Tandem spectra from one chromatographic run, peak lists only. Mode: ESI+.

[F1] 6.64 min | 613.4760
MEDIUM: 125.1024; 277.2025; 279.1611; 311.2014; 311.2180; 317.2107; 335.2723; 575.3806. TALL: 337.2357; 575.4010.

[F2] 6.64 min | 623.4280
SHORT: 168.0614; 251.1757; 299.1961; 375.2954; 377.3174; 608.4683. MEDIUM: 167.0591; 195.0549; 214.0719. TALL: 213.0650.

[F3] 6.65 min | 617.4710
MEDIUM: 123.1190; 338.2263; 372.1157; 576.4280; 600.4379. TALL: 95.0870; 279.2358; 575.4007; 577.4272; 578.4216.

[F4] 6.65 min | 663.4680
SHORT: 209.1121; 320.2603; 375.3022; 616.1315; 618.3996; 619.3162; 622.3755; 648.6337; 661.4733. TALL: 663.4644.

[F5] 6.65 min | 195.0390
MEDIUM: 95.0873; 153.0572; 155.0833; 167.0813; 169.0990; 179.0879; 180.0904; 193.0943. TALL: 138.0666; 165.0737.

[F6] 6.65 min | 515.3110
MEDIUM: 132.0797; 147.1246; 203.0815; 204.0629; 322.2579; 347.1425; 408.3503; 499.3950. TALL: 185.0734; 477.3286.

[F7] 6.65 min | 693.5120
SHORT: 251.1737; 323.2046; 379.3215. MEDIUM: 223.1082; 253.1927; 293.2487; 294.2274; 377.3024. TALL: 377.3234; 378.3178.

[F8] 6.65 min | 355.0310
MEDIUM: 87.0414; 207.0771; 222.0998; 240.1926; 268.0067; 277.2138; 285.0037; 302.2155. TALL: 267.0037; 268.9956.

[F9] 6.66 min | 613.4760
MEDIUM: 195.1028; 311.2049; 352.1452; 378.3267; 415.2336; 534.3721. TALL: 251.1775; 279.1706; 575.3859; 575.4190.

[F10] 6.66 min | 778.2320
MEDIUM: 223.0580; 281.0478; 282.0542; 385.2475; 429.0984; 649.4814; 704.3958; 761.6112. TALL: 355.0693; 401.1314.

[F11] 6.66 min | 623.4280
MEDIUM: 133.1015; 143.0835; 167.0881; 239.1411; 314.1135; 583.3827. TALL: 167.0637; 213.0672; 250.0644; 377.3240.

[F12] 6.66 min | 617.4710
MEDIUM: 119.0872; 174.1361; 177.1246; 567.3474; 576.4176. TALL: 243.2136; 279.2309; 575.4003; 577.4148; 578.4261.

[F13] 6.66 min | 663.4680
SHORT: 131.0921; 167.0400; 322.2534; 337.2666; 353.2352; 366.3699; 456.4071; 622.4520; 661.4827. TALL: 663.4644.

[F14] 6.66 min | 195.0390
MEDIUM: 110.0721; 138.0574; 155.0825; 157.1025; 166.0760; 169.0897; 179.0851; 181.0946. TALL: 138.0677; 165.0722.

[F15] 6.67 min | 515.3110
MEDIUM: 160.0755; 176.0713; 203.0876; 204.0656; 409.2942; 475.3234; 487.3888; 490.1768; 515.3181. TALL: 477.3346.

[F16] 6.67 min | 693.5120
MEDIUM: 159.1192; 251.1845; 256.0988; 284.2824; 293.2257; 379.3248; 595.3314; 675.5485. TALL: 377.3182; 378.3199.

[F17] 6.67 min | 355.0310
MEDIUM: 131.0794; 138.0569; 197.1300; 268.9976. TALL: 239.1089; 266.9977; 267.0149; 313.1932; 315.2292; 315.2442.

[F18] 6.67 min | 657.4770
SHORT: 89.0602; 248.0857; 377.3268; 378.3288; 380.2506; 579.4476; 597.4454. MEDIUM: 282.0976; 379.2448. TALL: 657.4710.

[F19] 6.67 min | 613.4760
MEDIUM: 236.0840; 257.1662; 298.2575; 377.3094; 378.3182; 379.3254; 413.2859; 572.4716. TALL: 571.4498; 575.4077.

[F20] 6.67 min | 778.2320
MEDIUM: 223.0659; 266.9993; 282.0497; 341.0158; 357.0728; 429.0918; 430.0997. TALL: 281.0515; 355.0681; 356.0756.

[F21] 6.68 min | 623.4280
SHORT: 125.1347; 185.1311; 208.0486; 251.1822; 253.1885; 253.1971; 269.1945; 606.4316. TALL: 250.0710; 377.3210.

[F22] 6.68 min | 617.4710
MEDIUM: 95.0900; 173.1287; 187.1478; 575.3928; 575.4113; 576.4162. TALL: 279.2383; 577.4222; 578.4209; 601.5001.

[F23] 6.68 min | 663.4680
SHORT: 69.0679; 185.1301; 197.0779; 282.2891; 443.3015; 528.3674; 571.2003; 648.6273. MEDIUM: 287.1406. TALL: 663.4608.

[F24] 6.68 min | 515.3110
MEDIUM: 176.0737; 281.0457. TALL: 109.0670; 175.0625; 205.0854; 237.1267; 437.3051; 469.3986; 475.0107; 477.3262.

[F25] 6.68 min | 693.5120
MEDIUM: 132.0770; 191.0673; 281.0454; 293.2152; 352.0702; 377.3022; 378.3267; 544.3135; 676.6335. TALL: 377.3241.

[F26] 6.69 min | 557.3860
MEDIUM: 171.0809; 183.0815; 185.0962; 278.1639; 280.1804; 423.2930; 539.3916. TALL: 145.0658; 277.1591; 279.1754.

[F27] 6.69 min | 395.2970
MEDIUM: 251.1821; 293.2296; 297.2630; 311.2323; 311.2492; 325.2525; 335.2697; 378.3103; 378.3282. TALL: 377.3209.

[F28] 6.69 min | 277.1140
MEDIUM: 131.0824; 145.0672; 169.1078; 201.0393. TALL: 183.0818; 221.0958; 222.1046; 235.1156; 249.1279; 259.1487.

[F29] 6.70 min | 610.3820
MEDIUM: 235.1168; 281.1873; 335.1868; 571.4409; 595.4462. TALL: 234.0743; 377.3189; 569.4290; 570.4185; 570.4535.

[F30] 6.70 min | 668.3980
MEDIUM: 250.0674; 292.0808; 293.2232; 294.2600; 378.3313; 511.4263; 626.3793; 668.3982. TALL: 294.0947; 377.3160.

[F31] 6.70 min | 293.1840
TALL: 145.0677; 157.1046; 189.1579; 197.1295; 199.0587; 200.1519; 211.1468; 252.1904; 276.2769; 279.1631.

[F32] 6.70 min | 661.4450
SHORT: 273.1628; 295.2181; 484.2293; 502.3636; 551.3362; 572.2817; 578.3982; 617.4174; 659.5031. TALL: 661.4474.

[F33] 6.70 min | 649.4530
SHORT: 277.2128; 283.2354; 378.3132; 378.3285; 492.3481; 609.3970; 609.4618. MEDIUM: 377.3219; 609.4209. TALL: 649.4496.

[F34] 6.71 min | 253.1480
MEDIUM: 131.0828; 167.0898; 181.1027; 211.1527. TALL: 171.1181; 196.1154; 196.1263; 197.1302; 237.1615; 237.1710.

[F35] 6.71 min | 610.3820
MEDIUM: 171.1145; 221.1197; 482.4416; 527.4120; 570.4913; 581.4075. TALL: 194.0363; 335.1761; 569.4261; 570.4633.

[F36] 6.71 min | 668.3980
MEDIUM: 193.0455; 293.2323; 300.2937; 378.3206. TALL: 250.0704; 254.1925; 292.0819; 377.3034; 377.3251; 475.3073.

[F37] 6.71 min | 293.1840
TALL: 69.0718; 145.0612; 180.1015; 187.1535; 194.1046; 213.1595; 231.1765; 237.1660; 237.1785; 251.1762.

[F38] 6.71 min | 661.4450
TALL: 121.1042; 249.2053; 282.0924; 283.0980; 361.2487; 362.2448; 487.3746; 499.4210; 569.3654; 659.4648.

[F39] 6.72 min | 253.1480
MEDIUM: 81.0697; 157.1003; 173.1367; 195.1180; 197.1403; 210.1294; 224.1550. TALL: 237.1624; 238.1707; 251.1831.

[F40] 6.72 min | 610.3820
MEDIUM: 210.0980; 525.3581; 569.4227. TALL: 251.1737; 283.2458; 283.2648; 335.1750; 335.1902; 377.3342; 378.3187.

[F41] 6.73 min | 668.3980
SHORT: 253.2034; 626.3892; 627.3802. MEDIUM: 250.0698; 293.0851; 293.2280; 378.3226. TALL: 292.0795; 294.0966; 377.3201.

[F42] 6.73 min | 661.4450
TALL: 89.0629; 211.1518; 212.1072; 266.0829; 282.0722; 293.2191; 377.3196; 475.3268; 607.5567; 622.3463.

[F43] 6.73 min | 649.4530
SHORT: 184.1233; 257.1265; 320.1592; 477.2071; 590.4782. MEDIUM: 234.0667; 251.1809; 378.3178. TALL: 377.3213; 649.4531.

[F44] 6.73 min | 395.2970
TALL: 93.0683; 199.1551; 201.1253; 255.2104; 271.1914; 273.1748; 293.2273; 355.0675; 377.3234; 395.2940.

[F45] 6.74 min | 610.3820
SHORT: 355.1440; 569.4310. MEDIUM: 283.2726; 284.2735; 307.2459; 335.1852; 378.3188. TALL: 234.0739; 283.2602; 377.3206.

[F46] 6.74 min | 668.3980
MEDIUM: 251.1743; 253.1930; 292.0712; 293.2273; 378.3217; 626.3884. TALL: 250.0650; 292.0834; 294.0961; 377.3185.

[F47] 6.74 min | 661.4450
TALL: 209.0746; 270.0697; 284.0918; 363.2345; 544.3609; 602.0016; 622.3965; 646.3853; 659.4742; 661.4507.

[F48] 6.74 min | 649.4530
SHORT: 293.2377. MEDIUM: 251.1801; 293.2149; 378.3238; 610.3793; 610.4005; 611.3882; 649.4557. TALL: 234.0715; 377.3200.

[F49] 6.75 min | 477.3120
MEDIUM: 183.1167; 309.2590; 320.1707; 321.1824; 402.3242; 446.3116. TALL: 275.1782; 319.1694; 401.3194; 445.3096.

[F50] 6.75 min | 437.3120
SHORT: 239.1434; 247.1477; 273.1857; 406.3045. MEDIUM: 281.1886; 312.2056; 366.2873; 406.3214. TALL: 365.2857; 405.3160.

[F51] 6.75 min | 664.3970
SHORT: 271.0809; 377.2983; 626.3698; 626.3992; 646.4091; 648.6420. MEDIUM: 250.0687; 377.3201; 664.3901. TALL: 270.0732.

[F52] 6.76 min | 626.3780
SHORT: 235.1497; 251.0775; 253.1956; 378.3374. MEDIUM: 251.1804; 293.2313; 378.3220; 626.3842. TALL: 250.0699; 377.3191.

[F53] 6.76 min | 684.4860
SHORT: 248.1488; 291.0923; 377.3150; 443.2872; 666.4678. MEDIUM: 666.6416; 667.6437. TALL: 248.0908; 642.4131; 684.4868.

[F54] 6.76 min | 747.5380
MEDIUM: 302.0612; 307.0205; 318.3004; 479.4930; 617.4330; 715.5063; 730.5261. TALL: 115.0509; 577.5173; 709.4726.

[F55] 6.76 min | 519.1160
SHORT: 163.1186; 207.0328; 223.0500; 281.0471; 415.0352; 477.3328. MEDIUM: 223.0637; 238.1797; 480.3131. TALL: 479.3143.

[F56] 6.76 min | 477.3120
MEDIUM: 227.1078; 275.1800; 309.2550; 321.1838; 402.3213; 427.3056; 446.3096. TALL: 319.1661; 401.3202; 445.3145.

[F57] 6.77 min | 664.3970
SHORT: 250.0720; 377.3199; 626.3750; 647.6280. MEDIUM: 271.0761. TALL: 270.0724; 664.3940.

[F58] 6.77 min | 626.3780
SHORT: 264.1411. MEDIUM: 151.0842; 251.1861; 252.1761; 253.1938; 378.3109; 561.3406; 610.5356. TALL: 250.0681; 377.3184.

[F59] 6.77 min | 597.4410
SHORT: 188.0728; 209.1931; 220.0659; 293.1411; 566.3378; 579.4077. MEDIUM: 307.1590; 579.4391; 580.4462. TALL: 597.4455.

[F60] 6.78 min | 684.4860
SHORT: 282.2710; 311.2259; 395.3375; 667.4465; 667.6418; 668.6663. MEDIUM: 377.3232; 642.4142; 666.6393. TALL: 248.0907.

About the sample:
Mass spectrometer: Xevo TQ MS
Run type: pooled QC
Title: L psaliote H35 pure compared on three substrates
